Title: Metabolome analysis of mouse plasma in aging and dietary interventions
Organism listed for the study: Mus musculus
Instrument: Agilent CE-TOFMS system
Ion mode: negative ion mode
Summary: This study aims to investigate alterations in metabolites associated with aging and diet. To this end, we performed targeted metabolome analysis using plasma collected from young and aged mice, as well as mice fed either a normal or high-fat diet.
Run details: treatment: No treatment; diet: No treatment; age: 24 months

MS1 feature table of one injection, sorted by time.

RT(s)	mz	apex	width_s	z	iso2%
1043	60.167	6.8e3	9	-	-
1043	92.219	3.8e3	5	-	-
1043	194.984	1.8e3	27	-	-
1044	231.210	2.4e3	8	-	-
1045	59.761	1.0e4	6	-	-
1045	118.098	2.0e3	3	-	-
1045	60.551	3.7e3	5	-	-
1045	118.706	1.7e3	8	-	-
1046	121.227	2.4e3	6	-	-
1046	666.025	1.9e3	218	-	-
1047	60.610	3.5e3	7	-	-
1047	120.422	4.6e3	13	-	-
1047	120.895	2.6e3	7	-	-
1047	118.369	2.0e3	4	-	-
1047	94.992	1.6e3	5	-	-
1048	60.157	7.1e3	3	-	-
1048	60.628	3.4e3	7	-	-
1049	59.820	1.0e4	5	-	-
1049	120.601	3.6e3	3	-	-
1049	91.035	1.7e3	5	-	-
1049	121.690	1.5e3	3	-	-
1049	61.784	1.5e3	7	-	-
1051	58.920	4.3e3	3	-	-
1051	89.022	1.8e3	36	-	-
1051	61.501	1.7e3	5	-	-
1051	77.996	2.6e3	7	-	-
1052	92.191	3.8e3	4	-	-
1052	118.718	1.6e3	5	-	-
1053	92.148	8.6e3	5	-	-
1053	120.243	6.1e3	4	-	-
1053	60.814	2.9e3	5	-	-
1053	121.413	2.0e3	6	-	-
1053	120.812	2.9e3	5	-	-
1054	119.938	7.1e3	6	-	-
1054	120.537	3.8e3	7	-	-
1054	60.682	3.3e3	4	-	-
1054	118.300	2.0e3	7	-	-
1054	121.433	2.0e3	7	-	-
1054	121.651	1.7e3	6	-	-
1054	61.811	1.6e3	6	-	-
